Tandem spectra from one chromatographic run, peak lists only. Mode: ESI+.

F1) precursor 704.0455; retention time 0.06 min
peaks = {238.9747: 5, 602.0177: 12, 644.0087: 100, 645.0172: 17, 685.9883: 5}

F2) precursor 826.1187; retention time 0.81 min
peaks = {146.0574: 4, 188.0703: 48, 189.0748: 6, 205.0956: 12, 540.0107: 3, 622.0285: 100, 623.0318: 15}

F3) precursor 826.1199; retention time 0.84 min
peaks = {146.0586: 3, 188.0698: 46, 189.0747: 6, 205.0952: 12, 540.0040: 2, 622.0286: 100, 623.0316: 16, 624.0386: 3}

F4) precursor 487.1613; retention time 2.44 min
peaks = {209.0785: 52, 210.0804: 5, 211.0826: 2, 226.0235: 3, 243.0484: 2, 261.0612: 4, 301.0714: 100, 302.0733: 23, 303.0740: 3, 336.9734: 2}

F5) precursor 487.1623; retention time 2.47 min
peaks = {209.0773: 53, 210.0827: 6, 226.0238: 2, 261.0627: 2, 301.0718: 100, 302.0755: 16, 303.0664: 6}

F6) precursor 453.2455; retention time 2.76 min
peaks = {86.0983: 5, 103.0542: 5, 116.0705: 5, 120.0802: 100, 121.0831: 13, 129.0998: 7, 158.0925: 11, 172.0718: 4, 173.0923: 6, 175.1177: 20, 185.1246: 5, 198.0875: 6, 201.0854: 10, 215.1149: 5, 233.1640: 44, 234.1676: 7, 238.0843: 5, 243.1448: 14, 255.1111: 6, 257.1595: 11, 261.1599: 11, 283.1044: 5, 301.1128: 6, 314.1820: 7, 354.1774: 4, 428.2205: 5, 445.2475: 22, 446.2514: 5}

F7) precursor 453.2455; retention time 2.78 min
peaks = {102.0538: 5, 103.0542: 6, 116.0715: 4, 120.0799: 100, 121.0829: 12, 129.0999: 8, 142.0965: 6, 157.1331: 6, 158.0930: 11, 169.0617: 4, 173.0914: 8, 175.1179: 17, 198.0866: 5, 201.0865: 13, 215.1171: 5, 233.1639: 40, 234.1671: 6, 238.0851: 4, 243.1454: 13, 257.1621: 8, 261.1580: 7, 283.1088: 5, 301.1118: 4, 314.1807: 5, 371.2027: 5, 388.2323: 5, 428.2326: 5, 445.2520: 15}

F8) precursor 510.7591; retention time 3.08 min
peaks = {120.0796: 16, 129.1009: 4, 130.0642: 6, 157.1328: 3, 158.0926: 7, 172.0744: 5, 173.0920: 4, 175.0850: 12, 175.1180: 13, 190.0851: 7, 198.0872: 3, 201.0875: 4, 217.0953: 5, 235.1077: 100, 236.1105: 13, 243.1457: 8, 257.1619: 4, 263.1014: 22, 264.1037: 3, 271.1407: 4, 283.1026: 4, 301.1166: 3, 314.1810: 4, 354.1731: 3, 371.2028: 3, 376.1863: 3, 428.2226: 4, 445.2527: 19}

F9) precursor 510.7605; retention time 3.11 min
peaks = {120.0803: 23, 129.1005: 10, 130.0668: 8, 142.0960: 5, 158.0923: 10, 172.0734: 8, 173.0897: 4, 175.0861: 17, 175.1184: 12, 190.0841: 10, 198.0842: 4, 201.0880: 7, 217.0957: 7, 218.0798: 4, 233.1666: 4, 235.1080: 100, 236.1093: 14, 243.1460: 5, 257.1605: 8, 263.1022: 24, 271.1364: 4, 283.1052: 4, 301.1157: 4, 354.1800: 5, 371.2061: 4, 428.2245: 4, 445.2494: 24, 446.2504: 5}

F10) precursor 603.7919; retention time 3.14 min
peaks = {102.0537: 11, 120.0800: 100, 121.0840: 17, 158.0910: 11, 169.0620: 30, 175.1184: 30, 187.0692: 12, 201.0879: 12, 233.1624: 13, 235.1089: 27, 243.1429: 21, 256.0928: 11, 257.1610: 13, 284.0865: 60, 285.0899: 11, 302.0991: 40, 314.1844: 9, 320.1253: 12, 370.1610: 11, 388.2316: 11, 403.1592: 21, 421.1739: 15, 428.2293: 13, 431.1522: 13, 445.2498: 53, 446.2502: 17, 574.2950: 45, 575.2972: 15}

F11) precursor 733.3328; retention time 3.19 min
peaks = {120.0807: 13, 159.0764: 8, 175.0712: 24, 175.1192: 19, 185.0559: 40, 187.0700: 35, 203.0656: 17, 242.0773: 47, 244.0917: 12, 260.0872: 18, 274.1033: 8, 284.0866: 9, 320.1249: 9, 341.1091: 9, 359.1208: 15, 361.1346: 12, 388.2293: 8, 389.1291: 15, 445.2498: 57, 446.1520: 9, 446.2533: 12, 543.1673: 12, 561.1774: 13, 574.2940: 45, 575.2957: 11, 645.3300: 100, 646.3340: 34, 708.2453: 8}

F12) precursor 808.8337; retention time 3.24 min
peaks = {159.0761: 19, 175.1139: 14, 187.0716: 33, 238.0883: 13, 242.0832: 15, 256.0932: 55, 285.1197: 18, 313.1174: 38, 320.1279: 15, 354.0696: 17, 371.1257: 20, 396.1570: 18, 414.1645: 22, 424.1375: 16, 428.1491: 23, 442.1585: 33, 445.2538: 94, 446.2502: 25, 574.2957: 70, 575.3016: 23, 596.2097: 14, 614.2129: 17, 645.3347: 100, 646.3352: 47, 712.1811: 17, 758.4158: 37, 759.4122: 30, 761.2737: 16}

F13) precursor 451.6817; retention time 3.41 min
peaks = {120.0538: 9, 120.0794: 100, 121.0808: 7, 175.0841: 10, 181.0328: 8, 190.0865: 11, 221.0612: 7, 235.1051: 37, 236.1015: 7, 242.0434: 10, 245.0537: 8, 260.0513: 7, 275.0269: 8, 307.1287: 10, 311.0868: 9, 313.0802: 16, 316.1300: 15, 327.0564: 8, 327.1003: 14, 328.0953: 9, 339.0661: 12, 353.0735: 10, 357.0866: 16, 388.1462: 10, 393.0720: 8, 396.1210: 8, 402.1421: 8, 428.1117: 8}

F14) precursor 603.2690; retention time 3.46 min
peaks = {227.0593: 15, 228.0622: 2, 245.0696: 41, 246.0728: 3, 263.0800: 98, 264.0836: 9, 281.0914: 4, 286.0941: 2, 415.1631: 100, 416.1673: 22, 417.1682: 3, 433.1731: 2}

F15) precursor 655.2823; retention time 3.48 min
peaks = {115.0465: 4, 118.0857: 5, 120.0799: 4, 129.1009: 7, 157.0657: 4, 172.0704: 7, 175.0706: 7, 175.1069: 15, 181.0608: 4, 185.0540: 7, 187.0725: 8, 198.0858: 3, 201.0912: 4, 203.0626: 4, 232.1304: 6, 233.0754: 13, 233.1662: 4, 242.0743: 4, 243.1457: 5, 244.0915: 8, 277.1011: 100, 278.1065: 12, 293.0929: 4, 359.1165: 4, 415.1754: 4, 446.1523: 5, 487.0894: 5, 489.2360: 5}

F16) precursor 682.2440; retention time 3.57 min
peaks = {106.0507: 8, 120.0791: 100, 121.0809: 16, 169.0617: 6, 240.1374: 8, 253.1190: 14, 254.1189: 6, 268.1290: 6, 295.0986: 6, 337.1486: 7, 338.1521: 7, 434.1411: 6, 437.1519: 10, 454.1448: 8, 463.1576: 6, 482.1559: 6, 482.6521: 6, 483.1444: 8, 483.6692: 6, 542.1860: 21, 552.1708: 9, 565.6912: 8, 570.1429: 9, 616.2258: 11, 622.0292: 9, 638.7239: 10, 649.1904: 16, 682.2399: 64}

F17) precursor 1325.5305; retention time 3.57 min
peaks = {382.1726: 18, 497.2003: 25, 586.2558: 17, 594.2169: 11, 611.2437: 38, 612.2412: 10, 715.2924: 11, 723.2596: 14, 740.2846: 100, 741.2876: 35, 851.3121: 9, 852.3080: 24, 853.3043: 11, 869.3298: 41, 870.3291: 18, 871.3386: 11, 908.3387: 10, 909.3224: 23, 910.3233: 9, 926.3455: 42, 927.3470: 17, 1045.4299: 11, 1056.3950: 10, 1073.4209: 46, 1074.4225: 29, 1220.4854: 20, 1221.5005: 10, 1325.5140: 9}

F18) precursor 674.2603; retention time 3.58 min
peaks = {103.0541: 7, 106.0503: 5, 120.0572: 5, 120.0807: 100, 121.0820: 18, 214.1120: 8, 240.1356: 17, 253.0268: 4, 253.1194: 26, 267.1543: 5, 295.1487: 6, 313.1711: 6, 337.1366: 4, 402.2057: 4, 408.1674: 4, 453.1181: 4, 479.1921: 8, 497.2006: 9, 578.2197: 6, 592.1206: 4, 633.2296: 4}

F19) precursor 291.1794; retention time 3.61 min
peaks = {79.0531: 3, 81.0677: 4, 95.0848: 49, 96.0894: 3, 105.0688: 16, 123.0801: 100, 124.0843: 7, 125.0576: 2, 141.0933: 8, 151.0784: 25, 169.0880: 6, 187.0944: 4, 255.1559: 2}

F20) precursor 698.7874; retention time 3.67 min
peaks = {120.0810: 100, 121.0834: 9, 159.0800: 8, 177.0900: 78, 178.0932: 5, 205.1013: 4, 207.1149: 15, 217.1010: 6, 230.0798: 10, 235.1091: 21, 240.1367: 23, 244.0950: 6, 268.1336: 13, 306.1439: 6, 324.1587: 9, 327.0989: 4, 337.1533: 12, 344.1201: 4, 354.1811: 8, 373.1439: 5, 382.1745: 13, 497.2013: 18, 498.2074: 5, 549.2087: 4, 566.2290: 5, 594.2239: 6, 611.2492: 7, 612.2266: 4}

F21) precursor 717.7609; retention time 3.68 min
peaks = {120.0798: 98, 121.0849: 18, 177.0854: 54, 207.1124: 14, 235.1083: 20, 240.1319: 16, 268.1298: 11, 337.1449: 16, 437.1466: 11, 440.1383: 11, 469.6652: 43, 470.1561: 10, 483.1483: 12, 491.6606: 11, 527.1803: 20, 527.6710: 10, 528.1767: 10, 552.1727: 12, 584.7032: 11, 615.7217: 10, 649.1836: 17, 673.7299: 11, 682.2427: 20, 682.7352: 17, 683.7378: 12, 708.7551: 11, 709.2498: 14, 717.7628: 100}

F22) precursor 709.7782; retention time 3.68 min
peaks = {93.0684: 6, 103.0544: 12, 120.0771: 100, 121.0825: 12, 129.1057: 8, 162.1005: 12, 177.0841: 69, 203.0668: 8, 207.1102: 17, 230.0762: 16, 235.1112: 27, 240.1330: 13, 267.1469: 7, 268.1269: 14, 306.1443: 7, 324.1527: 11, 325.1511: 7, 327.0782: 7, 337.1475: 12, 346.1394: 10, 382.1646: 13, 446.1407: 7, 474.1598: 8, 480.2031: 7, 497.1954: 9, 537.1880: 7, 571.2002: 6, 634.2045: 8}

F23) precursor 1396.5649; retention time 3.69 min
peaks = {244.0921: 21, 373.1340: 26, 430.1581: 20, 497.2020: 31, 498.1903: 20, 594.2193: 19, 611.2392: 30, 612.2348: 32, 657.2889: 37, 723.2617: 29, 724.2560: 17, 740.2820: 100, 741.2711: 78, 742.2791: 30, 852.3099: 23, 869.3243: 36, 870.3195: 48, 871.3172: 18, 909.3225: 24, 910.3206: 22, 926.3476: 41, 927.3335: 54, 928.3480: 23, 1073.4193: 47, 1074.4160: 55, 1075.4149: 30, 1220.5090: 23, 1221.4810: 27}

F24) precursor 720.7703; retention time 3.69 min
peaks = {120.0798: 100, 177.0873: 46, 207.1141: 20, 235.1098: 19, 240.1351: 17, 333.1544: 12, 405.1419: 13, 434.1388: 14, 469.6657: 15, 470.1588: 21, 483.1529: 10, 519.1755: 11, 527.1730: 19, 536.1571: 11, 549.1769: 10, 549.6865: 11, 552.1730: 10, 567.1746: 12, 570.1399: 10, 584.7036: 13, 647.2132: 10, 649.1738: 11, 682.2401: 11, 682.7421: 14, 717.7620: 37, 718.2499: 69, 718.7615: 44, 720.7764: 17}

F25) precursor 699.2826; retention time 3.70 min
peaks = {120.0797: 100, 121.0851: 11, 159.0758: 10, 177.0873: 71, 178.0901: 7, 185.0560: 5, 187.0689: 5, 203.0664: 5, 207.1131: 15, 217.0983: 5, 230.0771: 10, 235.1088: 16, 240.1352: 19, 244.0904: 6, 268.1274: 16, 306.1405: 6, 316.1136: 6, 324.0851: 5, 324.1551: 7, 337.1518: 8, 345.1034: 6, 382.1719: 7, 474.1488: 7, 480.1720: 5, 497.1977: 10, 498.1892: 5, 594.2169: 9, 612.2263: 7}

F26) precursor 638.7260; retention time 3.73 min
peaks = {120.0802: 100, 121.0831: 12, 166.0855: 13, 177.1023: 6, 240.1339: 12, 268.1293: 5, 323.1046: 5, 325.0992: 12, 337.1512: 7, 341.1088: 5, 390.1194: 6, 437.1420: 14, 440.1412: 10, 454.1398: 9, 463.1552: 7, 482.6550: 12, 483.1467: 9, 491.6580: 17, 492.1588: 6, 542.1918: 6, 552.1689: 6, 556.6805: 8, 565.1904: 33, 565.6927: 15, 566.1942: 6, 616.1606: 8, 633.1773: 6, 638.7270: 55}

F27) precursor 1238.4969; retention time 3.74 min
peaks = {244.0928: 10, 373.1369: 9, 382.1714: 17, 430.1555: 7, 497.1987: 31, 499.2166: 8, 566.2213: 8, 594.2144: 12, 602.2043: 7, 611.2407: 32, 612.2390: 12, 722.2721: 8, 723.2626: 15, 740.2848: 100, 741.2887: 35, 742.2886: 13, 852.3049: 20, 853.3068: 10, 869.3271: 32, 870.3284: 18, 909.3260: 20, 910.3295: 7, 926.3486: 32, 927.3533: 16, 1045.4210: 7, 1073.4174: 24, 1074.4185: 16, 1238.4955: 6}

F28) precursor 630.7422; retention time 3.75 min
peaks = {103.0523: 6, 120.0807: 100, 121.0838: 21, 166.0860: 56, 167.0919: 10, 169.0622: 8, 177.1005: 9, 185.0599: 8, 188.0632: 6, 205.0965: 7, 214.1231: 5, 230.0786: 6, 240.1336: 17, 245.0860: 5, 267.1508: 5, 268.1261: 7, 337.1543: 13, 367.1301: 5, 382.1765: 7, 392.1575: 9, 404.1588: 6, 421.1759: 7, 470.1458: 6, 480.1728: 8, 497.1948: 5, 519.1784: 12, 520.1801: 11, 571.2115: 5}

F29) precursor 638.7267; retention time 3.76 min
peaks = {120.0793: 100, 121.0807: 11, 166.0845: 14, 177.0989: 7, 240.1351: 9, 286.0351: 9, 313.1517: 7, 325.0979: 8, 337.1483: 7, 339.0638: 6, 437.1536: 12, 440.1440: 9, 448.1414: 7, 454.1432: 9, 463.1624: 6, 483.1494: 11, 491.6597: 8, 492.1507: 8, 542.1907: 9, 552.1679: 7, 556.6678: 8, 565.1945: 15, 565.6942: 14, 566.1927: 6, 570.1566: 6, 616.1591: 7, 633.1806: 8, 638.7290: 37}

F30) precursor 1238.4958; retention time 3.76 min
peaks = {244.0914: 16, 268.1300: 9, 373.1329: 18, 382.1723: 22, 430.1579: 12, 497.1982: 47, 498.1947: 10, 499.2150: 10, 566.2181: 12, 577.1990: 9, 583.2471: 9, 594.2153: 14, 611.2390: 38, 612.2289: 16, 628.2548: 12, 723.2568: 17, 740.2853: 100, 741.2797: 51, 742.2760: 19, 852.2993: 21, 853.3049: 11, 869.3286: 38, 870.3232: 17, 909.3160: 22, 926.3454: 31, 927.3441: 21, 1073.4167: 25, 1074.4277: 13}

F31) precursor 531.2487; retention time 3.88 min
peaks = {199.0271: 2, 217.0362: 6, 235.0498: 6, 245.0698: 7, 263.0806: 7, 285.1005: 17, 303.1105: 100, 304.1129: 11, 305.1132: 2, 321.1231: 6, 326.1278: 3, 531.2463: 6}

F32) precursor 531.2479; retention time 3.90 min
peaks = {227.0583: 7, 245.0692: 22, 246.0726: 2, 263.0793: 27, 264.0822: 3, 285.0998: 20, 286.1028: 4, 303.1100: 100, 304.1132: 12, 305.1138: 3, 321.1213: 5, 531.2463: 7}

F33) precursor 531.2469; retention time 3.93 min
peaks = {209.0474: 2, 227.0583: 10, 245.0689: 28, 246.0725: 3, 263.0795: 33, 264.0823: 4, 285.1003: 18, 286.1009: 2, 303.1104: 100, 304.1143: 13, 305.1127: 2, 321.1227: 6, 531.2468: 5}

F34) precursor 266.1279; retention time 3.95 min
peaks = {97.0975: 8, 108.0874: 3, 125.0955: 18, 135.0770: 6, 139.0025: 3, 153.0228: 9, 154.0210: 4, 157.0036: 3, 157.0214: 3, 171.0339: 10, 183.0138: 3, 187.0274: 4, 189.0433: 30, 189.1060: 5, 190.0415: 4, 190.1143: 3, 191.0489: 3, 201.0380: 6, 207.0522: 5, 209.0481: 30, 227.0262: 4, 227.0592: 50, 228.0645: 3, 229.0642: 4, 229.1368: 7, 245.0697: 100, 246.0734: 13, 263.0810: 20}

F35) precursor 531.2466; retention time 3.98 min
peaks = {227.0591: 13, 245.0694: 48, 246.0732: 4, 263.0797: 100, 264.0855: 9, 281.0887: 3, 285.1003: 16, 286.0971: 3, 303.1108: 85, 304.1141: 12, 305.1139: 2, 321.1221: 4, 531.2410: 5}

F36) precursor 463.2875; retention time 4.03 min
peaks = {120.0779: 3, 137.0604: 5, 175.0738: 3, 203.0697: 41, 204.0735: 12, 288.1593: 35, 289.1495: 4, 374.0315: 4, 412.1695: 3, 461.2703: 4, 463.2868: 100}

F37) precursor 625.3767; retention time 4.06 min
peaks = {351.9595: 2, 393.9708: 4, 413.9762: 3, 415.9714: 3, 455.9899: 3, 475.9918: 3, 477.9890: 7, 540.0041: 14, 541.0095: 4, 558.0147: 6, 622.0288: 100, 623.0317: 34, 625.3781: 8}

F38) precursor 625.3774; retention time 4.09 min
peaks = {393.9706: 3, 413.9767: 3, 455.9879: 3, 475.9951: 5, 477.9872: 6, 540.0059: 16, 541.0040: 4, 558.0167: 4, 559.0179: 2, 622.0283: 100, 623.0305: 32, 625.3751: 4}

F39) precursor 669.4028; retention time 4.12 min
peaks = {193.0991: 5, 482.9715: 5, 602.0028: 4, 621.9731: 8, 622.0367: 8, 667.3885: 10, 669.4029: 100}

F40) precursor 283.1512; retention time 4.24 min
peaks = {107.0851: 6, 157.0095: 4, 175.0385: 5, 193.0323: 6, 195.0305: 5, 202.9061: 4, 213.0458: 11, 231.0506: 14, 232.0526: 8, 233.0420: 4, 235.0513: 6, 250.0655: 9, 253.0438: 4, 283.1512: 100}

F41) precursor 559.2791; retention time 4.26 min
peaks = {213.0430: 2, 231.0536: 9, 249.0632: 8, 299.1168: 15, 300.1188: 3, 317.1264: 100, 318.1301: 18, 319.1369: 2, 335.1407: 6, 340.1449: 3, 559.2824: 6}

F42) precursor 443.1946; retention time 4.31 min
peaks = {189.0440: 4, 209.0457: 3, 227.0585: 8, 241.0746: 19, 242.0746: 2, 245.0691: 27, 246.0747: 2, 259.0852: 53, 260.0896: 8, 277.0957: 100, 278.0988: 10, 279.0971: 2, 443.1931: 3}

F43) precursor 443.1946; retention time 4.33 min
peaks = {189.0433: 5, 209.0494: 4, 227.0597: 7, 241.0739: 17, 245.0694: 23, 259.0856: 51, 260.0887: 5, 277.0959: 100, 278.0991: 9, 443.1928: 4}

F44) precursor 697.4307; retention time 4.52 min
peaks = {124.0770: 3, 215.1158: 3, 697.4302: 100}

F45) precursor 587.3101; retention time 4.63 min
peaks = {245.0709: 5, 263.0818: 7, 313.1333: 19, 314.1375: 2, 331.1434: 100, 332.1471: 14, 333.1474: 2, 349.1537: 3, 354.1576: 2, 587.3099: 8}

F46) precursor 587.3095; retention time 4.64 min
peaks = {245.0694: 6, 263.0798: 10, 313.1324: 17, 314.1360: 3, 331.1427: 100, 332.1456: 15, 333.1452: 3, 349.1532: 3, 354.1571: 2, 587.3094: 7}

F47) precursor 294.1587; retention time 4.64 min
peaks = {79.0552: 3, 97.1003: 12, 98.1055: 3, 107.0844: 12, 117.0702: 4, 125.0955: 28, 126.0986: 6, 135.0792: 5, 143.1098: 4, 153.0223: 4, 171.0337: 6, 171.1030: 6, 189.0448: 26, 189.1126: 16, 201.0443: 5, 209.0480: 17, 221.1544: 3, 227.0585: 51, 228.0611: 8, 239.1566: 4, 245.0704: 100, 246.0712: 11, 249.0631: 3, 257.1757: 15, 258.1773: 4, 263.0796: 59, 264.0853: 6, 281.0894: 4}

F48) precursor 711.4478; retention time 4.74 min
peaks = {273.0954: 6, 275.0005: 6, 297.1638: 6, 298.1205: 5, 711.4531: 100}

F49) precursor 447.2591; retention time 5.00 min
peaks = {109.0637: 20, 125.0970: 33, 127.0775: 14, 135.0790: 10, 137.0622: 49, 139.1068: 7, 153.0875: 28, 155.0704: 39, 171.1027: 18, 172.1132: 9, 173.0820: 29, 189.1098: 30, 189.1367: 8, 193.0451: 10, 211.1694: 7, 213.1110: 10, 221.1532: 11, 229.1419: 13, 239.1641: 32, 241.1489: 7, 242.1471: 7, 243.1610: 12, 257.1739: 100, 258.1822: 10, 259.0889: 10, 343.1891: 8, 345.1576: 36, 346.1614: 10}

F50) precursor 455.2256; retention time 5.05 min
peaks = {141.0879: 4, 185.0111: 4, 227.0901: 12, 229.1395: 13, 267.1228: 5, 269.1423: 9, 287.1899: 4, 455.2246: 100}

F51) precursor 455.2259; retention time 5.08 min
peaks = {111.0451: 3, 140.0747: 3, 169.0476: 5, 209.0748: 4, 227.0824: 5, 245.1372: 4, 269.1375: 20, 287.1909: 9, 309.1676: 10, 310.1737: 5, 341.1904: 4, 455.2257: 100}

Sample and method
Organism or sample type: Homo sapiens
Acquired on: maXis
Run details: material: plasma
Data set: S aureus infection biomarkers
Accession: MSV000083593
